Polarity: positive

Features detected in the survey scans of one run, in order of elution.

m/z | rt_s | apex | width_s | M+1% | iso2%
355.287 | 1053 | 1.2e1 | 6 | - | -
601.538 | 1053 | 4.7e1 | 13 | - | -
589.541 | 1053 | 4.2e1 | 7 | - | -
614.560 | 1053 | 3.9e1 | 5 | - | -
539.541 | 1053 | 3.0e1 | 13 | - | -
509.482 | 1053 | 2.1e1 | 4 | - | -
493.449 | 1053 | 1.4e1 | 6 | - | -
520.487 | 1054 | 3.0e1 | 10 | - | -
708.714 | 1054 | 2.5e1 | 4 | - | -
734.762 | 1054 | 1.6e1 | 4 | - | -
676.678 | 1054 | 4.5e1 | 5 | - | -
535.502 | 1054 | 3.8e1 | 12 | - | -
645.615 | 1054 | 3.5e1 | 9 | - | -
401.294 | 1054 | 3.4e1 | 4 | - | -
587.523 | 1054 | 3.4e1 | 5 | - | -
391.297 | 1054 | 2.2e1 | 6 | - | -
494.476 | 1054 | 2.1e1 | 4 | - | -
509.496 | 1054 | 1.9e1 | 6 | - | -
341.272 | 1054 | 1.8e1 | 7 | - | -
611.519 | 1054 | 1.7e1 | 4 | - | -
505.464 | 1054 | 1.7e1 | 6 | - | -
147.933 | 1054 | 1.3e1 | 4 | - | -
366.321 | 1054 | 1.3e1 | 5 | - | -
621.609 | 1055 | 3.5e1 | 4 | - | -
625.650 | 1055 | 3.2e1 | 6 | - | -
675.519 | 1055 | 1.9e1 | 6 | - | -
514.532 | 1055 | 1.5e1 | 8 | - | -
725.678 | 1055 | 1.3e1 | 4 | - | -
102.130 | 1055 | 3.3e1 | 47 | - | -
600.547 | 1055 | 3.3e1 | 10 | - | -
510.502 | 1055 | 3.0e1 | 4 | - | -
385.299 | 1055 | 2.6e1 | 8 | - | -
399.311 | 1055 | 2.0e1 | 7 | - | -
523.508 | 1055 | 2.0e1 | 3 | - | -
331.203 | 1055 | 1.1e1 | 4 | - | -
401.289 | 1056 | 4.6e1 | 12 | - | -
709.516 | 1056 | 2.8e1 | 7 | - | -
487.364 | 1056 | 2.7e1 | 4 | - | -
685.449 | 1056 | 2.5e1 | 6 | - | -
675.665 | 1056 | 2.5e1 | 5 | - | -
273.175 | 1056 | 2.4e1 | 12 | - | -
543.464 | 1056 | 2.2e1 | 4 | - | -
261.136 | 1056 | 2.2e1 | 6 | - | -
647.480 | 1056 | 1.4e1 | 3 | - | -
445.323 | 1056 | 3.8e1 | 7 | - | -
661.642 | 1056 | 3.5e1 | 6 | - | -
525.523 | 1056 | 3.0e1 | 5 | - | -
643.602 | 1056 | 2.3e1 | 3 | - | -
744.721 | 1056 | 2.1e1 | 7 | - | -
232.019 | 1056 | 2.1e1 | 4 | - | -
612.650 | 1056 | 2.1e1 | 8 | - | -
545.477 | 1056 | 1.9e1 | 3 | - | -
487.371 | 1057 | 2.7e1 | 7 | - | -
559.503 | 1057 | 2.6e1 | 14 | - | -
498.500 | 1057 | 2.6e1 | 3 | - | -
555.577 | 1057 | 2.5e1 | 4 | - | -
717.707 | 1057 | 1.8e1 | 4 | - | -
498.898 | 1057 | 1.2e1 | 5 | - | -
467.107 | 1057 | 5.1e1 | 2 | - | -
628.581 | 1057 | 4.1e1 | 11 | - | -
635.648 | 1057 | 3.5e1 | 4 | - | -
666.687 | 1057 | 3.5e1 | 3 | - | -
551.540 | 1057 | 3.1e1 | 4 | - | -
429.333 | 1057 | 3.1e1 | 5 | - | -
489.346 | 1057 | 2.5e1 | 8 | - | -
326.884 | 1057 | 1.6e1 | 5 | - | -
575.536 | 1058 | 3.9e1 | 6 | - | -
750.540 | 1058 | 3.6e1 | 4 | - | -
751.526 | 1058 | 3.4e1 | 7 | - | -
585.511 | 1058 | 2.6e1 | 3 | - | -
304.979 | 1058 | 2.3e1 | 13 | - | -
401.945 | 1058 | 1.9e1 | 8 | - | -
513.522 | 1058 | 1.3e1 | 6 | - | -
619.601 | 1058 | 4.8e1 | 12 | - | -
357.271 | 1058 | 3.2e1 | 3 | - | -
549.510 | 1058 | 3.1e1 | 4 | - | -
523.502 | 1058 | 2.3e1 | 4 | - | -
147.990 | 1058 | 1.7e1 | 5 | - | -
497.483 | 1058 | 1.5e1 | 4 | - | -
493.455 | 1058 | 1.3e1 | 3 | - | -
124.092 | 1058 | 1.2e1 | 3 | - | -
574.532 | 1059 | 4.0e1 | 3 | - | -
430.920 | 1059 | 3.4e1 | 8 | - | -
694.518 | 1059 | 3.1e1 | 4 | - | -
719.541 | 1059 | 2.9e1 | 4 | - | -
720.725 | 1059 | 2.5e1 | 7 | - | -
902.742 | 1059 | 1.5e1 | 3 | - | -
750.530 | 1059 | 3.9e1 | 7 | - | -
639.663 | 1059 | 3.2e1 | 3 | - | -
415.305 | 1059 | 1.8e1 | 4 | - | -
464.430 | 1059 | 1.1e1 | 5 | - | -
548.515 | 1060 | 4.7e1 | 2 | - | -
567.571 | 1060 | 4.4e1 | 11 | - | -
614.546 | 1060 | 4.2e1 | 3 | - | -
586.532 | 1060 | 4.1e1 | 3 | - | -
609.625 | 1060 | 4.1e1 | 3 | - | -
551.527 | 1060 | 4.0e1 | 3 | - | -
623.639 | 1060 | 3.0e1 | 7 | - | -
366.324 | 1060 | 2.3e1 | 5 | - | -
695.636 | 1060 | 2.3e1 | 5 | - | -
135.007 | 1060 | 1.6e1 | 6 | - | -
407.334 | 1060 | 1.1e1 | 3 | - | -
603.555 | 1060 | 4.8e1 | 8 | - | -
565.550 | 1060 | 4.6e1 | 12 | - | -
671.639 | 1060 | 3.4e1 | 5 | - | -
556.580 | 1060 | 2.9e1 | 7 | - | -
726.689 | 1060 | 2.2e1 | 4 | - | -
541.559 | 1060 | 1.8e1 | 2 | - | -
697.636 | 1060 | 1.6e1 | 5 | - | -
896.754 | 1060 | 1.2e1 | 5 | - | -
265.972 | 1061 | 4.8e1 | 3 | - | -
615.568 | 1061 | 3.8e1 | 9 | - | -
129.992 | 1061 | 3.2e1 | 16 | - | -
445.317 | 1061 | 2.9e1 | 7 | - | -
643.594 | 1061 | 2.9e1 | 5 | - | -
917.713 | 1061 | 1.0e1 | 3 | - | -
593.578 | 1061 | 5.1e1 | 5 | - | -
588.548 | 1061 | 5.0e1 | 8 | - | -
577.548 | 1061 | 4.8e1 | 12 | - | -
599.540 | 1061 | 4.4e1 | 4 | - | -
647.632 | 1061 | 4.1e1 | 3 | - | -
357.266 | 1061 | 4.1e1 | 2 | - | -
633.601 | 1061 | 3.5e1 | 5 | - | -
657.596 | 1061 | 2.7e1 | 5 | - | -
545.489 | 1061 | 2.7e1 | 5 | - | -
682.643 | 1061 | 2.7e1 | 4 | - | -
519.466 | 1061 | 1.9e1 | 7 | - | -
542.463 | 1061 | 1.7e1 | 6 | - | -
527.533 | 1061 | 1.7e1 | 2 | - | -
758.755 | 1061 | 1.2e1 | 4 | - | -
642.601 | 1062 | 4.9e1 | 9 | - | -
547.489 | 1062 | 3.2e1 | 3 | - | -
570.496 | 1062 | 2.7e1 | 4 | - | -
669.613 | 1062 | 2.2e1 | 4 | - | -
654.615 | 1062 | 3.9e1 | 4 | - | -
549.514 | 1062 | 3.7e1 | 9 | - | -
509.490 | 1062 | 2.3e1 | 5 | - | -
480.455 | 1062 | 1.7e1 | 4 | - | -
560.523 | 1063 | 4.7e1 | 10 | - | -
574.532 | 1063 | 4.4e1 | 5 | - | -
561.518 | 1063 | 3.9e1 | 14 | - | -
507.462 | 1063 | 2.5e1 | 4 | - | -
528.554 | 1063 | 2.4e1 | 4 | - | -
331.215 | 1063 | 1.7e1 | 5 | - | -
748.756 | 1063 | 1.5e1 | 4 | - | -
466.440 | 1063 | 1.4e1 | 6 | - | -
581.584 | 1063 | 5.1e1 | 9 | - | -
658.637 | 1063 | 5.0e1 | 5 | - | -
607.585 | 1063 | 4.7e1 | 4 | - | -
510.507 | 1063 | 4.2e1 | 8 | - | -
661.640 | 1063 | 4.1e1 | 4 | - | -
546.501 | 1063 | 3.5e1 | 6 | - | -
385.295 | 1063 | 3.2e1 | 5 | - | -
545.474 | 1063 | 2.9e1 | 7 | - | -
641.584 | 1063 | 2.9e1 | 8 | - | -
756.738 | 1063 | 1.9e1 | 3 | - | -
339.354 | 1063 | 1.9e1 | 3 | - | -
537.515 | 1064 | 4.0e1 | 6 | - | -
686.656 | 1064 | 3.8e1 | 8 | - | -
583.607 | 1064 | 3.3e1 | 7 | - | -
406.329 | 1064 | 2.6e1 | 6 | - | -
504.449 | 1064 | 2.5e1 | 8 | - | -
655.597 | 1064 | 2.5e1 | 3 | - | -
704.710 | 1064 | 2.4e1 | 3 | - | -
557.496 | 1064 | 2.2e1 | 4 | - | -
341.271 | 1064 | 1.7e1 | 5 | - | -
339.348 | 1064 | 1.5e1 | 6 | - | -
752.503 | 1064 | 1.2e1 | 5 | - | -
621.621 | 1064 | 4.3e1 | 9 | - | -
611.628 | 1064 | 3.0e1 | 4 | - | -
586.522 | 1064 | 2.9e1 | 4 | - | -
399.304 | 1064 | 2.4e1 | 5 | - | -
569.586 | 1064 | 2.4e1 | 4 | - | -
527.543 | 1064 | 1.9e1 | 3 | - | -
731.718 | 1064 | 1.2e1 | 4 | - | -
215.134 | 1064 | 1.2e1 | 6 | - | -
595.595 | 1065 | 4.5e1 | 5 | - | -
524.514 | 1065 | 4.4e1 | 3 | - | -
617.581 | 1065 | 4.3e1 | 5 | - | -
587.522 | 1065 | 4.2e1 | 4 | - | -
691.695 | 1065 | 2.7e1 | 5 | - | -
583.490 | 1065 | 2.7e1 | 5 | - | -
694.504 | 1065 | 2.6e1 | 8 | - | -
666.592 | 1065 | 2.3e1 | 3 | - | -
393.301 | 1065 | 1.5e1 | 4 | - | -
678.682 | 1065 | 4.5e1 | 4 | - | -
522.500 | 1065 | 3.9e1 | 10 | - | -
553.555 | 1065 | 3.9e1 | 5 | - | -
614.557 | 1065 | 3.5e1 | 4 | - | -
700.671 | 1065 | 3.0e1 | 6 | - | -
496.479 | 1065 | 2.9e1 | 8 | - | -
570.603 | 1065 | 2.8e1 | 9 | - | -
625.529 | 1065 | 2.6e1 | 5 | - | -
445.326 | 1065 | 2.5e1 | 6 | - | -
529.453 | 1065 | 2.1e1 | 5 | - | -
747.563 | 1065 | 2.0e1 | 4 | - | -
493.451 | 1065 | 1.9e1 | 6 | - | -
630.603 | 1066 | 4.8e1 | 4 | - | -
562.533 | 1066 | 4.5e1 | 3 | - | -
510.499 | 1066 | 3.5e1 | 4 | - | -
525.518 | 1066 | 3.0e1 | 6 | - | -
313.243 | 1066 | 2.9e1 | 6 | - | -
533.485 | 1066 | 2.7e1 | 8 | - | -
391.299 | 1066 | 2.2e1 | 4 | - | -
493.458 | 1066 | 2.0e1 | 4 | - | -
106.089 | 1066 | 1.7e1 | 3 | - | -
602.570 | 1067 | 5.1e1 | 6 | - | -
539.540 | 1067 | 4.4e1 | 3 | - | -
532.483 | 1067 | 3.2e1 | 4 | - | -
728.717 | 1067 | 2.4e1 | 5 | - | -
273.173 | 1067 | 2.1e1 | 4 | - | -
537.524 | 1067 | 4.1e1 | 3 | - | -
670.628 | 1067 | 3.8e1 | 14 | - | -
491.441 | 1067 | 1.8e1 | 5 | - | -
684.634 | 1068 | 3.3e1 | 4 | - | -
649.650 | 1068 | 3.7e1 | 2 | - | -
273.892 | 1069 | 4.7e1 | 2 | - | -
178.998 | 1069 | 2.8e1 | 3 | - | -
108.964 | 1070 | 3.2e1 | 3 | - | -
196.001 | 1070 | 2.8e1 | 5 | - | -
370.836 | 1070 | 4.9e1 | 2 | - | -
126.968 | 1070 | 3.5e1 | 7 | - | -
240.895 | 1070 | 3.2e1 | 4 | - | -
124.963 | 1070 | 3.1e1 | 3 | - | -
508.715 | 1070 | 2.0e1 | 4 | - | -
358.814 | 1071 | 4.1e1 | 7 | - | -
127.971 | 1071 | 2.2e1 | 4 | - | -
163.994 | 1071 | 2.0e1 | 4 | - | -
387.807 | 1071 | 1.8e1 | 3 | - | -
171.995 | 1072 | 4.1e1 | 4 | - | -
255.914 | 1072 | 1.7e1 | 4 | - | -
513.682 | 1072 | 1.4e1 | 2 | - | -
253.915 | 1073 | 4.7e1 | 5 | - | -
396.739 | 1073 | 4.0e1 | 4 | - | -
458.747 | 1073 | 2.5e1 | 5 | - | -
139.472 | 1073 | 2.2e1 | 4 | - | -
429.744 | 1073 | 1.9e1 | 3 | - | -
212.890 | 1073 | 1.7e1 | 5 | - | -
558.679 | 1073 | 1.1e1 | 4 | - | -
133.931 | 1074 | 3.5e1 | 3 | - | -
217.867 | 1074 | 1.9e1 | 3 | - | -
201.982 | 1074 | 4.4e1 | 3 | - | -
293.864 | 1074 | 3.1e1 | 7 | - | -
294.874 | 1074 | 2.8e1 | 5 | - | -
434.723 | 1075 | 2.5e1 | 4 | - | -
129.957 | 1075 | 2.3e1 | 5 | - | -
167.983 | 1075 | 1.0e1 | 6 | - | -
153.959 | 1075 | 2.5e1 | 6 | - | -
127.967 | 1075 | 1.9e1 | 5 | - | -
225.895 | 1075 | 1.0e1 | 3 | - | -
420.790 | 1076 | 3.1e1 | 6 | - | -
421.785 | 1076 | 2.0e1 | 5 | - | -
136.465 | 1076 | 1.9e1 | 8 | - | -
140.998 | 1076 | 1.9e1 | 3 | - | -
230.889 | 1076 | 1.7e1 | 4 | - | -
262.861 | 1077 | 2.6e1 | 4 | - | -
117.939 | 1077 | 2.3e1 | 9 | - | -
109.022 | 1077 | 1.6e1 | 11 | - | -
410.797 | 1077 | 1.1e1 | 3 | - | -
127.462 | 1077 | 2.0e1 | 6 | - | -
124.963 | 1077 | 1.4e1 | 3 | - | -
149.959 | 1078 | 4.8e1 | 5 | - | -
126.962 | 1078 | 3.2e1 | 4 | - | -
494.811 | 1078 | 3.1e1 | 8 | - | -
187.961 | 1078 | 1.4e1 | 6 | - | -
261.883 | 1078 | 1.4e1 | 6 | - | -
304.898 | 1078 | 4.0e1 | 3 | - | -
144.985 | 1078 | 3.3e1 | 5 | - | -
180.992 | 1078 | 2.0e1 | 3 | - | -
103.962 | 1078 | 1.2e1 | 4 | - | -
183.984 | 1079 | 2.2e1 | 3 | - | -
146.978 | 1079 | 2.1e1 | 7 | - | -
244.876 | 1079 | 1.9e1 | 5 | - | -
148.475 | 1079 | 1.2e1 | 11 | - | -
125.474 | 1079 | 1.1e1 | 7 | - | -
525.714 | 1080 | 1.6e1 | 7 | - | -
176.977 | 1080 | 1.5e1 | 13 | - | -
361.805 | 1080 | 1.3e1 | 7 | - | -
213.897 | 1080 | 1.7e1 | 4 | - | -
526.716 | 1080 | 1.2e1 | 4 | - | -
185.924 | 1080 | 1.2e1 | 5 | - | -
110.522 | 1081 | 3.7e1 | 13 | - | -
127.458 | 1081 | 1.6e1 | 11 | - | -
453.794 | 1082 | 4.3e1 | 7 | - | -
263.870 | 1082 | 3.7e1 | 6 | - | -
260.879 | 1082 | 3.3e1 | 4 | - | -
318.804 | 1082 | 2.6e1 | 3 | - | -
256.893 | 1082 | 2.5e1 | 7 | - | -
275.898 | 1082 | 4.8e1 | 4 | - | -
158.005 | 1082 | 2.0e1 | 4 | - | -
117.965 | 1082 | 1.2e1 | 3 | - | -
365.797 | 1082 | 1.1e1 | 6 | - | -
245.866 | 1083 | 1.4e1 | 7 | - | -
239.893 | 1083 | 1.2e1 | 4 | - | -
184.989 | 1083 | 2.6e1 | 4 | - | -
480.727 | 1083 | 2.6e1 | 14 | - | -
410.779 | 1083 | 1.7e1 | 4 | - | -
285.892 | 1083 | 1.6e1 | 6 | - | -
131.930 | 1084 | 1.1e1 | 5 | - | -
117.939 | 1084 | 2.7e1 | 8 | - | -
185.919 | 1085 | 1.6e1 | 4 | - | -
153.007 | 1085 | 1.5e1 | 4 | - | -
361.798 | 1085 | 2.0e1 | 5 | - | -
248.874 | 1085 | 1.7e1 | 4 | - | -
509.727 | 1086 | 2.8e1 | 14 | - | -
318.798 | 1086 | 2.7e1 | 6 | - | -
158.001 | 1086 | 1.7e1 | 4 | - | -
300.918 | 1086 | 1.4e1 | 5 | - | -
244.874 | 1087 | 3.0e1 | 10 | - | -
183.996 | 1087 | 2.0e1 | 5 | - | -
361.804 | 1087 | 1.2e1 | 3 | - | -
129.956 | 1087 | 1.1e1 | 3 | - | -
236.943 | 1087 | 1.1e1 | 4 | - | -
145.935 | 1089 | 3.8e1 | 5 | - | -
169.984 | 1089 | 1.9e1 | 4 | - | -
184.985 | 1089 | 1.9e1 | 4 | - | -
156.979 | 1089 | 3.3e1 | 5 | - | -
288.899 | 1089 | 1.6e1 | 6 | - | -
193.929 | 1089 | 1.4e1 | 4 | - | -
158.008 | 1090 | 1.6e1 | 5 | - | -
435.718 | 1090 | 1.0e1 | 4 | - | -
140.958 | 1090 | 1.8e1 | 5 | - | -
238.378 | 1090 | 1.2e1 | 6 | - | -
318.803 | 1091 | 3.0e1 | 4 | - | -
259.893 | 1091 | 3.5e1 | 6 | - | -
264.874 | 1092 | 1.6e1 | 3 | - | -
131.976 | 1093 | 1.4e1 | 7 | - | -
303.893 | 1094 | 1.9e1 | 6 | - | -
110.522 | 1094 | 9.8e0 | 8 | - | -
108.965 | 1094 | 9.7e0 | 17 | - | -
144.987 | 1095 | 1.2e1 | 6 | - | -
149.961 | 1095 | 1.2e1 | 4 | - | -
293.863 | 1096 | 1.2e1 | 4 | - | -
112.960 | 1096 | 2.0e1 | 3 | - | -
410.784 | 1096 | 1.1e1 | 4 | - | -
114.972 | 1097 | 4.7e1 | 9 | - | -
453.797 | 1097 | 1.7e1 | 3 | - | -
277.879 | 1097 | 1.1e1 | 5 | - | -
241.891 | 1098 | 2.0e1 | 4 | - | -
125.972 | 1099 | 1.1e1 | 4 | - | -
107.958 | 1099 | 1.3e1 | 3 | - | -
143.964 | 1100 | 4.8e1 | 55 | - | -
304.892 | 1100 | 1.4e1 | 3 | - | -
131.972 | 1101 | 1.2e1 | 6 | - | -
453.787 | 1102 | 1.4e1 | 4 | - | -
408.799 | 1102 | 2.9e1 | 15 | - | -
138.975 | 1104 | 1.0e1 | 3 | - | -
159.970 | 1105 | 3.1e1 | 7 | - | -
145.936 | 1106 | 3.7e1 | 7 | - | -
131.971 | 1106 | 1.2e1 | 4 | - | -
182.979 | 1106 | 4.5e1 | 5 | - | -
114.969 | 1106 | 2.7e1 | 4 | - | -
114.973 | 1107 | 2.9e1 | 8 | - | -
145.961 | 1107 | 1.5e1 | 3 | - | -
100.938 | 1107 | 1.0e1 | 11 | - | -
107.953 | 1107 | 1.4e1 | 2 | - | -
117.939 | 1108 | 3.1e1 | 11 | - | -
141.006 | 1109 | 1.1e1 | 5 | - | -
112.958 | 1110 | 1.2e1 | 9 | - | -
149.962 | 1110 | 1.0e1 | 5 | - | -
262.866 | 1111 | 1.4e1 | 6 | - | -
184.982 | 1111 | 1.2e1 | 6 | - | -
145.931 | 1111 | 2.9e1 | 5 | - | -
163.941 | 1111 | 1.0e1 | 3 | - | -
107.954 | 1112 | 1.1e1 | 3 | - | -
263.871 | 1113 | 2.5e1 | 3 | - | -
158.008 | 1113 | 1.4e1 | 11 | - | -
154.969 | 1113 | 1.2e1 | 5 | - | -
139.966 | 1114 | 3.1e1 | 5 | - | -
235.878 | 1114 | 1.2e1 | 6 | - | -
156.977 | 1114 | 1.0e1 | 4 | - | -
145.936 | 1115 | 3.5e1 | 4 | - | -
115.969 | 1116 | 1.1e1 | 5 | - | -
258.896 | 1117 | 3.4e1 | 5 | - | -
117.938 | 1120 | 3.1e1 | 13 | - | -
114.970 | 1120 | 1.3e1 | 5 | - | -
235.875 | 1120 | 1.2e1 | 5 | - | -
139.968 | 1121 | 4.6e1 | 11 | - | -
156.972 | 1121 | 1.6e1 | 8 | - | -
287.907 | 1122 | 1.3e1 | 4 | - | -
154.972 | 1122 | 1.2e1 | 4 | - | -
241.895 | 1123 | 1.3e1 | 5 | - | -
159.972 | 1125 | 2.2e1 | 5 | - | -
241.884 | 1126 | 1.4e1 | 3 | - | -
186.962 | 1126 | 3.5e1 | 21 | - | -
163.950 | 1126 | 1.5e1 | 5 | - | -
142.964 | 1127 | 3.3e1 | 20 | - | -
139.969 | 1127 | 2.9e1 | 13 | - | -
114.969 | 1127 | 1.7e1 | 7 | - | -
145.930 | 1128 | 3.0e1 | 4 | - | -
408.796 | 1128 | 1.4e1 | 3 | - | -
100.937 | 1129 | 2.0e1 | 8 | - | -
241.892 | 1129 | 1.7e1 | 5 | - | -
107.954 | 1130 | 2.0e1 | 14 | - | -
114.973 | 1131 | 1.4e1 | 4 | - | -
159.971 | 1132 | 2.3e1 | 4 | - | -
112.960 | 1134 | 1.1e1 | 3 | - | -
116.954 | 1135 | 1.0e1 | 5 | - | -
146.941 | 1136 | 2.5e1 | 11 | - | -
235.876 | 1136 | 1.1e1 | 2 | - | -
